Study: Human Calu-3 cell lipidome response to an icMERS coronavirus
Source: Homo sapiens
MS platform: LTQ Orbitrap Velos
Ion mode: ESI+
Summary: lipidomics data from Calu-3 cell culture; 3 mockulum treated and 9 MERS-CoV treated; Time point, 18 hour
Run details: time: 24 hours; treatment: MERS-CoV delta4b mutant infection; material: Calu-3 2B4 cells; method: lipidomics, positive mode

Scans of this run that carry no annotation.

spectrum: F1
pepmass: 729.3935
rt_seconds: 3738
moz: [712.443, 353.384, 711.664, 710.820, 333.375, 341.910, 351.327, 391.360, 339.310, 390.332]
intensity: [10000, 9829, 5981, 3760, 3308, 3247, 2527, 2507, 1954, 1846]

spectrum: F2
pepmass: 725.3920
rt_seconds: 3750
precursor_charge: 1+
moz: [351.375, 708.425, 333.348, 339.997, 707.703, 706.817, 365.327]
intensity: [10000, 3718, 2686, 2588, 1074, 310, 267]

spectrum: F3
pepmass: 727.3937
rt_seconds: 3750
moz: [351.305, 709.748, 710.447, 352.421, 333.395, 708.616, 668.713, 342.030, 669.695, 684.641]
intensity: [10000, 6157, 6001, 3589, 3518, 3088, 3069, 2559, 1494, 1287]

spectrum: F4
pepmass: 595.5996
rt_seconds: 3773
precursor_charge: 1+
moz: [310.333, 309.370, 311.307, 328.333, 327.345, 329.325, 577.664, 576.631, 312.294]
intensity: [10000, 5562, 4797, 2808, 1619, 1153, 1115, 671, 653]

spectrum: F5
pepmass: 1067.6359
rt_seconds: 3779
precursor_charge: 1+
moz: [955.516, 899.453, 843.391, 956.517, 900.456, 844.394, 1011.578, 787.328, 1012.585, 788.328]
intensity: [10000, 9468, 7534, 3540, 2844, 2072, 1919, 1497, 739, 428]

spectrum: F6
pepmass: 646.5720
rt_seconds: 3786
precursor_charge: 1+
moz: [628.639, 629.573, 616.630, 338.296, 389.345, 394.384, 264.263, 262.218, 424.444, 611.654]
intensity: [10000, 2350, 1892, 992, 813, 744, 516, 349, 289, 286]

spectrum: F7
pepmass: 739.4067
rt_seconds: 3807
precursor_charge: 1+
moz: [365.355, 722.181, 347.356, 339.992, 619.672, 641.709, 618.652, 640.654, 614.702, 592.665]
intensity: [10000, 5093, 3267, 2142, 1676, 1100, 889, 842, 726, 704]

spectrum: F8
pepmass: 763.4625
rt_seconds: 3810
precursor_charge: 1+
moz: [407.422, 389.411, 321.996, 746.515, 283.070, 506.198, 508.163, 507.180, 432.128, 184.001]
intensity: [10000, 4189, 2159, 2064, 1854, 1796, 1542, 1484, 1320, 1285]

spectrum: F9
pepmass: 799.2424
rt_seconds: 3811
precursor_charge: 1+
moz: [739.660, 184.000, 658.766, 781.762, 740.724, 780.821, 738.607, 657.678, 755.684, 710.885]
intensity: [10000, 8057, 5342, 4114, 2092, 1843, 1558, 1405, 1390, 674]

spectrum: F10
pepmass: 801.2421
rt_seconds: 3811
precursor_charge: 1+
moz: [183.968, 659.621, 783.789, 184.907, 782.739, 660.571, 757.575, 741.610]
intensity: [10000, 1335, 503, 478, 476, 384, 246, 230]

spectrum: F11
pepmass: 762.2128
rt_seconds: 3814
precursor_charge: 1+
moz: [507.124, 283.012, 505.139, 281.020, 506.159, 431.117, 282.019, 620.653, 433.108, 432.108]
intensity: [10000, 9858, 9712, 6567, 6221, 6084, 5742, 4880, 4028, 3420]

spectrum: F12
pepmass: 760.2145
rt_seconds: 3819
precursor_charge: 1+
moz: [281.050, 184.073, 341.017, 149.044, 221.084, 343.014, 283.047, 299.060, 417.033, 282.051]
intensity: [10000, 9619, 6743, 6699, 5581, 5190, 5132, 5068, 4614, 4236]

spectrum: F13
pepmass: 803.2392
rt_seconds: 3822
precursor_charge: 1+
moz: [184.014, 661.707, 662.755, 785.787, 185.033, 759.686, 784.850, 760.782, 186.103]
intensity: [10000, 3889, 1841, 803, 646, 566, 514, 222, 218]

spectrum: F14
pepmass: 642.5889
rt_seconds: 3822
moz: [624.617, 264.267, 278.283, 292.299, 606.607, 285.300, 369.303, 267.286, 95.085, 383.313]
intensity: [10000, 2473, 2223, 844, 818, 504, 428, 420, 413, 401]

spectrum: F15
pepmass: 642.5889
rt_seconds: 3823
moz: [624.693, 625.603, 607.624, 341.286, 342.344, 340.290, 343.301, 264.214, 339.375, 606.506]
intensity: [10000, 6546, 6476, 3132, 2929, 2642, 1400, 865, 772, 708]

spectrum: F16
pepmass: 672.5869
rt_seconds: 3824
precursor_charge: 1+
moz: [339.288]
intensity: [10000]

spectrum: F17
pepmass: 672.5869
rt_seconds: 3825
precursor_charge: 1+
moz: [655.730, 654.725]
intensity: [10000, 7820]

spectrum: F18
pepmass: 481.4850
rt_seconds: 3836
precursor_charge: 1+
moz: [425.854, 427.375, 407.500, 424.852, 294.353, 238.277, 266.327, 252.306, 209.264, 336.414]
intensity: [10000, 7148, 1267, 401, 394, 368, 361, 360, 358, 355]

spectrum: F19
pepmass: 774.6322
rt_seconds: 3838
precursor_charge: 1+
moz: [183.999, 633.727, 756.775, 731.595]
intensity: [10000, 1356, 606, 425]

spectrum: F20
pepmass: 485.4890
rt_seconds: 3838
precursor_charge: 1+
moz: [467.418, 187.111, 195.099, 143.938, 391.410, 135.081, 352.192, 95.084, 440.883, 183.125]
intensity: [10000, 7495, 6319, 5000, 4894, 4810, 4750, 4734, 4519, 4419]

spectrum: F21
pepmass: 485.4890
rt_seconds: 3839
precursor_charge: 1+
moz: [467.453, 468.469, 425.342, 411.420, 441.364, 397.363, 223.071, 427.356, 353.340, 297.245]
intensity: [10000, 6481, 2870, 2274, 1563, 1340, 1181, 1111, 1047, 977]

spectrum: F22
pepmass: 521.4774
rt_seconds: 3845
moz: [503.480, 504.464, 449.503, 270.261, 471.533, 431.512, 461.367, 485.509, 463.504, 265.293]
intensity: [10000, 3002, 2848, 2255, 1841, 1498, 1275, 1181, 1075, 948]

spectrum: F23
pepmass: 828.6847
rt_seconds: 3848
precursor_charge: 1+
moz: [687.748, 184.009]
intensity: [10000, 6855]

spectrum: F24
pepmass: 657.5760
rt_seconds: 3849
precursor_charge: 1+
moz: [313.251, 657.572, 387.288, 201.163, 295.241, 215.179, 331.262, 159.116, 173.132, 187.148]
intensity: [10000, 5381, 2595, 2181, 2142, 1902, 1106, 873, 833, 782]

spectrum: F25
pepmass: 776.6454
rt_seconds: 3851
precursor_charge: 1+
moz: [183.953, 635.680, 634.654, 392.340, 184.874, 652.630, 758.710, 591.547, 385.312, 733.592]
intensity: [10000, 3003, 445, 437, 388, 347, 303, 245, 213, 201]

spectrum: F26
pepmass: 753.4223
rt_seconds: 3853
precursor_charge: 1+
moz: [379.327, 361.346, 339.953, 736.409, 735.667]
intensity: [10000, 3804, 2334, 2100, 853]

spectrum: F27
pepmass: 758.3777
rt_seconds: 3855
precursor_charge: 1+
moz: [420.398, 392.359, 364.317, 740.762, 281.065, 503.157, 367.374, 339.349, 184.055, 395.413]
intensity: [10000, 9030, 5326, 3802, 2839, 2326, 2139, 1877, 1670, 1588]

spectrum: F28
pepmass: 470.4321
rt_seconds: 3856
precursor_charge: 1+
moz: [470.543, 469.613]
intensity: [10000, 1025]

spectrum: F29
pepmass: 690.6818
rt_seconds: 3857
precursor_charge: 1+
moz: [565.423, 579.402, 672.721, 673.700, 496.655, 630.545, 184.080, 453.259, 632.732, 439.230]
intensity: [10000, 4962, 4672, 2724, 2230, 1094, 1016, 916, 809, 758]

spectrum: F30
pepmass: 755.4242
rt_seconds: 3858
moz: [379.380, 381.397, 738.320, 380.413, 361.376, 342.004, 363.445, 340.083, 362.374, 341.034]
intensity: [10000, 7842, 6465, 4153, 3511, 2231, 2069, 1649, 801, 717]

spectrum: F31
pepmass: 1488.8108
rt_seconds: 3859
moz: [1471.134, 659.316, 897.412, 1385.684, 1193.705, 1403.201, 924.505, 996.882, 827.623, 1325.842]
intensity: [10000, 6872, 4141, 3952, 3757, 3428, 3213, 3004, 2587, 2441]

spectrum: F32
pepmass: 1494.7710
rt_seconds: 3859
moz: [1477.255, 892.514, 1090.801, 1280.047, 796.680, 917.397, 1449.457, 895.276, 1436.307, 780.682]
intensity: [10000, 7148, 2505, 2330, 2245, 1960, 1863, 1809, 1804, 1708]

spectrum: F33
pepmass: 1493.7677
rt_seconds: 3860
moz: [1434.268, 1476.168, 1168.117, 869.594, 891.693, 877.648, 917.927, 1419.680, 721.662, 1058.932]
intensity: [10000, 6529, 6021, 5618, 5251, 4937, 4607, 4356, 4084, 3853]

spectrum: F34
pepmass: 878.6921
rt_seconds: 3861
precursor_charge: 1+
moz: [183.974, 737.700, 819.616, 592.476, 818.655, 695.718]
intensity: [10000, 1801, 631, 457, 438, 222]

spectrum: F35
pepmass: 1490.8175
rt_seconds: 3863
moz: [874.771, 900.575, 873.616, 1473.250, 1210.831, 1430.294, 912.731, 1447.543, 890.557, 1290.380]
intensity: [10000, 7072, 6694, 6496, 6404, 4959, 4931, 4689, 4468, 4461]

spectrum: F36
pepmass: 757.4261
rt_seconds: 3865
moz: [740.464, 380.359, 381.378, 739.804, 363.361, 738.865, 697.567, 183.983, 342.055, 361.432]
intensity: [10000, 9430, 9258, 5019, 4572, 4454, 4123, 3903, 3814, 3392]

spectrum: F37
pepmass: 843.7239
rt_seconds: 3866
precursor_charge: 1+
moz: [183.990, 825.818, 783.717, 758.447, 784.675, 719.672, 184.882]
intensity: [10000, 1609, 609, 509, 445, 285, 235]

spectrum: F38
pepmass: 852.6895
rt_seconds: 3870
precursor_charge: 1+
moz: [711.726, 184.012, 793.696, 792.729, 712.378]
intensity: [10000, 1847, 1144, 825, 285]

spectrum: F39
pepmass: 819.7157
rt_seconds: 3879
moz: [183.965, 184.954, 801.747, 185.990, 759.686, 760.629, 634.625, 355.077, 356.023]
intensity: [10000, 2888, 2069, 977, 484, 431, 359, 269, 207]

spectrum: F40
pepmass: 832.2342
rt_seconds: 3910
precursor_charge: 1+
moz: [355.069, 281.050, 221.084, 341.017, 299.060, 149.044, 415.035, 266.998, 285.009, 147.065]
intensity: [10000, 5532, 5054, 3020, 2544, 2527, 2240, 1652, 1619, 1578]

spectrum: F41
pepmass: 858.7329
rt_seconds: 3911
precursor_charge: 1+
moz: [184.073, 678.672, 185.076, 815.588, 717.619, 164.009, 312.324, 109.102]
intensity: [10000, 1548, 648, 616, 537, 383, 268, 211]

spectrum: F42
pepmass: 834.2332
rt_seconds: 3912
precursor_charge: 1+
moz: [355.069, 221.084, 357.066, 281.050, 356.069, 149.044, 341.016, 299.060, 147.065, 283.047]
intensity: [10000, 7373, 6719, 6562, 5151, 4219, 3188, 2864, 2460, 2408]

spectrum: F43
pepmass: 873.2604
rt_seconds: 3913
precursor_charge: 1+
moz: [184.073, 185.076, 186.077, 274.967, 146.981, 599.492, 124.999]
intensity: [10000, 1792, 739, 539, 480, 254, 246]

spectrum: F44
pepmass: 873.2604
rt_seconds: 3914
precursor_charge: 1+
moz: [813.585, 854.862, 814.697, 855.823, 599.529, 183.925, 829.695, 812.839, 185.035, 687.656]
intensity: [10000, 8389, 6523, 6102, 5027, 3913, 2149, 1876, 1760, 1511]

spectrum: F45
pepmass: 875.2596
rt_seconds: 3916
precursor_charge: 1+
moz: [815.643, 816.652, 601.550, 856.801, 857.787, 733.615, 690.697, 831.642, 832.558, 751.673]
intensity: [10000, 4138, 1238, 854, 708, 404, 322, 291, 248, 208]

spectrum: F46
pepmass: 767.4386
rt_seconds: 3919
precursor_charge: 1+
moz: [393.368, 375.374, 708.727, 707.494, 750.482, 749.782, 339.954, 620.639, 642.645, 748.692]
intensity: [10000, 4128, 2546, 2515, 2281, 2075, 1973, 1138, 1131, 1044]

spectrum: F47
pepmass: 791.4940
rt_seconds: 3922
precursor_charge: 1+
moz: [435.456, 417.429, 606.613, 321.970, 774.563, 667.673, 183.986, 773.853, 645.678, 649.724]
intensity: [10000, 5186, 2250, 2200, 1230, 1215, 1133, 1133, 963, 944]

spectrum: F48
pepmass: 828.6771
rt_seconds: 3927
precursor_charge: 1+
moz: [183.970, 687.694, 810.852, 810.002, 768.664]
intensity: [10000, 1000, 414, 230, 201]

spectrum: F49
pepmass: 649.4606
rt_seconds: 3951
moz: [379.415, 442.382, 631.722, 443.364, 593.492, 361.400, 241.161, 589.549, 577.692, 441.413]
intensity: [10000, 8547, 7790, 7631, 6471, 5726, 5287, 4536, 4038, 3095]

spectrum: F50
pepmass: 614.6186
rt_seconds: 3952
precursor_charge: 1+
moz: [264.230, 597.565, 596.746, 368.368, 265.155, 555.394, 554.400, 579.757, 557.426, 598.315]
intensity: [10000, 2142, 1417, 745, 497, 380, 354, 316, 295, 267]

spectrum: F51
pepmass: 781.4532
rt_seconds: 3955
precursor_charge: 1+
moz: [407.410, 389.470, 340.015, 764.521, 763.904, 408.415, 723.603]
intensity: [10000, 4504, 1909, 1132, 519, 410, 294]

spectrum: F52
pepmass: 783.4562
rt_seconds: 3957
moz: [407.395, 409.429, 408.450, 389.414, 766.410, 723.531, 391.444, 724.568, 390.425, 339.995]
intensity: [10000, 7666, 5083, 4355, 3982, 3748, 3159, 2297, 1897, 1567]

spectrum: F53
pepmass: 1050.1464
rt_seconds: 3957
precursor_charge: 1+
moz: [525.578, 526.581, 524.575, 527.584, 268.299, 296.330]
intensity: [10000, 5771, 4651, 570, 266, 258]

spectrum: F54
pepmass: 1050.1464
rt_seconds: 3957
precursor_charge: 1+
moz: [525.764, 525.033, 526.539]
intensity: [10000, 9668, 5850]

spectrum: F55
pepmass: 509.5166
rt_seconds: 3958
moz: [453.916, 455.494, 451.178, 139.163, 135.161, 491.242, 177.224, 195.238, 213.249, 192.246]
intensity: [10000, 7102, 479, 448, 431, 388, 385, 383, 318, 289]

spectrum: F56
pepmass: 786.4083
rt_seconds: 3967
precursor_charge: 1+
moz: [184.073, 786.411, 395.350, 339.288, 448.356, 367.319, 125.000, 392.290, 723.737, 745.231]
intensity: [10000, 7881, 2405, 1453, 302, 291, 288, 267, 233, 213]

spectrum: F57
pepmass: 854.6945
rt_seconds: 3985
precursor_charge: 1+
moz: [183.952, 795.678, 836.831, 811.679, 713.713, 794.649, 837.800, 796.711, 504.383, 835.795]
intensity: [10000, 2434, 1008, 896, 767, 752, 429, 376, 357, 334]

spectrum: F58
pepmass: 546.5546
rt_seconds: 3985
moz: [546.555, 293.268, 321.299, 294.275, 322.306, 531.532, 100.111, 282.313, 237.205, 296.329]
intensity: [10000, 1735, 1656, 372, 291, 246, 92, 78, 75, 74]

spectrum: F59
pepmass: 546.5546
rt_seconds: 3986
moz: [322.302, 294.232, 529.431, 321.266, 528.455, 293.285, 489.053, 488.276, 447.357, 282.355]
intensity: [10000, 8848, 6435, 3732, 3411, 3175, 1707, 1002, 972, 945]

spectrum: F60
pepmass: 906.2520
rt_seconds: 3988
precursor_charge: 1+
moz: [184.073, 355.068, 341.017, 221.084, 281.050, 359.027, 429.087, 149.044, 225.042, 299.060]
intensity: [10000, 4438, 4138, 3240, 2478, 1803, 1509, 1438, 1194, 1115]

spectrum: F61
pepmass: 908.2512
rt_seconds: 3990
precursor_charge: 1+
moz: [184.073, 221.084, 355.068, 341.016, 281.050, 149.044, 357.066, 343.014, 359.027, 356.069]
intensity: [10000, 4329, 4226, 4050, 3069, 2590, 2412, 2310, 2063, 2050]

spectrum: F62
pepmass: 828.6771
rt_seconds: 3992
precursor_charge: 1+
moz: [184.011, 810.892, 687.748, 811.791, 768.844, 810.078, 769.688]
intensity: [10000, 883, 496, 350, 328, 304, 214]

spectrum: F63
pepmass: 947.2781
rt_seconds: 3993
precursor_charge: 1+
moz: [929.894, 928.922, 865.794, 886.920, 887.721, 911.792, 888.565, 890.020, 930.771, 550.735]
intensity: [10000, 8355, 6101, 2931, 2645, 2292, 2204, 1703, 1554, 1245]

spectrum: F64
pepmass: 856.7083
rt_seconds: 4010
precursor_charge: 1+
moz: [183.965, 838.890, 715.823, 592.567, 796.593, 184.836, 837.817]
intensity: [10000, 612, 356, 318, 277, 267, 206]

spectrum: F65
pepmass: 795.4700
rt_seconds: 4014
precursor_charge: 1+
moz: [421.435, 735.662, 736.626, 403.430, 777.807, 184.056, 778.670, 340.120, 776.858, 648.787]
intensity: [10000, 8440, 5259, 4177, 3519, 2290, 1930, 1685, 1626, 1539]

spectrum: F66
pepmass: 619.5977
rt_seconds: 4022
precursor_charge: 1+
moz: [368.417, 268.288, 369.407, 269.274, 601.590, 363.385]
intensity: [10000, 5366, 3178, 1072, 840, 564]

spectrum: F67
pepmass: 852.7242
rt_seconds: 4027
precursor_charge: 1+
moz: [184.072, 793.603, 146.981, 647.630, 669.612, 577.516, 111.043, 689.642, 400.994, 711.622]
intensity: [10000, 5669, 3853, 3188, 1808, 1514, 398, 373, 360, 359]

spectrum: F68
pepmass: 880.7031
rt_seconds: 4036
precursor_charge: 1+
moz: [821.730, 820.720, 183.986, 605.677, 604.610, 580.649, 863.757, 581.565, 862.979, 819.711]
intensity: [10000, 7280, 5688, 1178, 836, 804, 728, 709, 546, 459]

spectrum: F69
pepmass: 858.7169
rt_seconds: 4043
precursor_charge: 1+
moz: [183.992, 717.791, 184.984, 840.861, 185.968, 463.403, 409.355, 798.680, 839.983, 799.713]
intensity: [10000, 7280, 2603, 2008, 974, 958, 912, 861, 664, 645]

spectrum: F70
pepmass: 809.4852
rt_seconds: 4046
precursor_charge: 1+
moz: [435.435, 417.460, 340.016, 792.492, 791.805]
intensity: [10000, 4734, 1688, 999, 463]

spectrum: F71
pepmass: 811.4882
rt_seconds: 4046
moz: [435.438, 437.465, 436.467, 417.440, 418.457, 419.455, 793.587, 751.630, 794.471, 339.974]
intensity: [10000, 9048, 8174, 6050, 5381, 4307, 3186, 3171, 3108, 2544]

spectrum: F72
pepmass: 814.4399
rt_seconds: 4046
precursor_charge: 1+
moz: [814.443, 184.073, 339.288, 423.381, 476.385, 395.351, 451.412, 367.319, 392.290, 378.409]
intensity: [10000, 9526, 7515, 3127, 1196, 954, 778, 635, 533, 438]

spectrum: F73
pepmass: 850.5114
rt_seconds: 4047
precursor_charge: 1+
moz: [184.073, 400.995, 146.981, 399.995, 398.994, 316.901, 124.999, 97.101, 674.944, 95.085]
intensity: [10000, 4028, 3933, 1439, 1241, 1188, 586, 511, 437, 425]

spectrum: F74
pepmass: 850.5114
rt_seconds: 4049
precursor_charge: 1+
moz: [791.685, 832.812, 833.803, 184.051, 423.453, 790.788, 437.487, 451.477, 667.688, 479.576]
intensity: [10000, 535, 522, 426, 420, 359, 348, 343, 327, 315]

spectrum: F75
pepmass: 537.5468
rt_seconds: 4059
moz: [482.552, 483.521, 462.504, 463.491, 281.237, 481.523, 520.436, 519.467, 444.492, 445.536]
intensity: [10000, 6797, 2231, 1558, 1235, 1089, 975, 629, 430, 371]

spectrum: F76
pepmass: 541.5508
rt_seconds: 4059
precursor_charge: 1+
moz: [232.169, 522.586, 374.852, 283.318, 233.172, 297.333, 298.338, 282.313, 284.322, 364.868]
intensity: [10000, 8594, 6729, 6015, 4776, 4090, 3069, 2068, 1952, 1796]

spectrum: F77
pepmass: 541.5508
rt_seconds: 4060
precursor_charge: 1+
moz: [523.582, 524.630, 522.834, 481.322, 483.383, 470.551, 233.185, 453.312, 482.551, 505.419]
intensity: [10000, 5886, 5090, 2252, 2240, 2085, 1312, 1279, 1202, 1016]

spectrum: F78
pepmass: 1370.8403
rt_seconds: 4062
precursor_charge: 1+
moz: [1353.290, 1286.094, 1352.532, 818.963, 1310.620, 1311.566, 1328.284, 759.102, 1341.374, 1203.310]
intensity: [10000, 8407, 8040, 7128, 6925, 6282, 4632, 4272, 3962, 3416]

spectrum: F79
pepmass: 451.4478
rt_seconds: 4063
moz: [397.462, 433.462, 377.428, 379.371, 391.300, 434.523, 125.017, 96.988, 111.126, 393.282]
intensity: [10000, 2500, 1919, 818, 808, 586, 474, 422, 417, 322]

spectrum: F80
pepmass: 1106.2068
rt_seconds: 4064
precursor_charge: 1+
moz: [553.610, 552.607, 554.612, 555.614, 296.330, 297.334, 535.600]
intensity: [10000, 5469, 5093, 635, 544, 393, 221]

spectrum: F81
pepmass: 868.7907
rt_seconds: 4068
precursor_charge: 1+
moz: [809.761, 810.659, 783.622, 850.805, 851.853, 808.992, 479.543, 745.722, 183.966, 693.652]
intensity: [10000, 8066, 3120, 2233, 2053, 1860, 1770, 1146, 1119, 901]

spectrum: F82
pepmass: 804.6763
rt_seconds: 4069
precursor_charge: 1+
moz: [183.959, 605.543, 786.816, 787.699, 663.631, 786.089, 745.548, 746.679, 768.885, 185.088]
intensity: [10000, 1641, 1088, 826, 586, 554, 537, 420, 391, 303]

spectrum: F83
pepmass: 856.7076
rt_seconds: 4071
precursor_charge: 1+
moz: [184.003, 838.908, 592.517, 796.757]
intensity: [10000, 343, 301, 274]

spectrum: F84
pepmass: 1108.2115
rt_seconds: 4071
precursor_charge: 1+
moz: [554.612, 555.615, 553.609, 556.618, 552.606, 297.333, 296.330, 298.337, 536.602]
intensity: [10000, 7021, 6528, 1936, 1637, 512, 374, 251, 220]

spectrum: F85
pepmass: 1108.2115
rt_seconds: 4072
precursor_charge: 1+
moz: [554.681, 553.756, 555.625, 552.725, 556.620]
intensity: [10000, 7759, 5850, 2024, 1252]

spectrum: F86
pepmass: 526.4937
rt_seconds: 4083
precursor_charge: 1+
moz: [526.637, 525.977]
intensity: [10000, 1663]

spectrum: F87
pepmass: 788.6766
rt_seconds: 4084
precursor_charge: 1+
moz: [184.073, 552.605, 296.330, 124.999, 534.594]
intensity: [10000, 6440, 1497, 459, 455]

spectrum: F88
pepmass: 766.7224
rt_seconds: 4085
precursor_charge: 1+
moz: [184.073, 708.915, 146.981, 707.492, 514.890, 109.100, 583.498, 95.085, 625.510, 279.267]
intensity: [10000, 2120, 1809, 1533, 692, 510, 446, 386, 380, 364]

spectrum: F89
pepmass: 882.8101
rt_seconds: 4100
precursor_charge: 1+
moz: [607.633, 865.036, 183.984, 865.775, 479.500, 606.585, 823.683, 581.527, 441.333, 508.615]
intensity: [10000, 9078, 7164, 6733, 5519, 5436, 4208, 3457, 3448, 3411]

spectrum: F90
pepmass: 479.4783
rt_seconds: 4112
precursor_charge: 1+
moz: [425.450, 461.368, 405.427, 462.349, 426.459, 407.502, 419.321, 421.237, 387.478, 389.431]
intensity: [10000, 2876, 1687, 931, 846, 649, 593, 577, 500, 421]

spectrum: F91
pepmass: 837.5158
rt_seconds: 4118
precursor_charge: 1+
moz: [463.432, 445.483, 339.975, 820.379, 778.736, 819.279]
intensity: [10000, 5654, 1375, 1144, 422, 268]

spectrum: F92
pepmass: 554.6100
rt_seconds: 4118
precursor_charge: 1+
moz: [554.612, 297.334, 296.331, 535.600, 536.603, 298.337, 301.329, 300.325]
intensity: [10000, 4011, 3069, 2264, 597, 473, 450, 392]

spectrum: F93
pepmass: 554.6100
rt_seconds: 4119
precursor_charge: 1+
moz: [535.930, 297.676]
intensity: [10000, 3169]

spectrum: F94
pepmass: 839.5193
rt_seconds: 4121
moz: [465.537, 463.493, 464.545, 780.759, 792.689, 779.759, 822.602, 821.895, 340.035, 762.669]
intensity: [10000, 9565, 5376, 4756, 3184, 3169, 2866, 2695, 1676, 1542]

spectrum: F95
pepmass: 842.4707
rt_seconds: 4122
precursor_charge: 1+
moz: [842.459, 825.793, 521.497, 495.475, 597.560, 625.580, 569.513, 825.168, 571.538, 313.228]
intensity: [10000, 5366, 4565, 2585, 2076, 1500, 1024, 989, 557, 517]

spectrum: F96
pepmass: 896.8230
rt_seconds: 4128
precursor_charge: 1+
moz: [879.969, 879.054, 837.794, 479.543, 593.576, 455.502, 838.874, 735.668, 693.753, 861.928]
intensity: [10000, 6444, 4900, 4500, 3215, 2571, 2520, 2296, 2043, 2027]

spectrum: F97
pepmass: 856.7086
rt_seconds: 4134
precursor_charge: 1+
moz: [183.965, 839.826, 838.897, 771.748, 837.921, 796.695, 798.849, 592.587, 797.660]
intensity: [10000, 830, 815, 403, 378, 341, 327, 246, 239]

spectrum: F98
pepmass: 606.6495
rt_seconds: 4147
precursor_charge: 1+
moz: [588.584, 551.341, 356.384, 589.588, 340.327, 284.244, 396.432, 228.173, 548.535, 546.498]
intensity: [10000, 8907, 8595, 6925, 6792, 6336, 5588, 2771, 1493, 1409]

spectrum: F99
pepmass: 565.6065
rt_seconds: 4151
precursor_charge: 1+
moz: [548.675]
intensity: [10000]

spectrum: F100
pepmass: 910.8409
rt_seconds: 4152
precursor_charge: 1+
moz: [184.073, 850.870, 793.601, 479.483, 185.077, 892.905, 283.019, 286.993, 825.682, 766.600]
intensity: [10000, 2031, 1938, 1716, 1336, 1251, 807, 671, 659, 633]
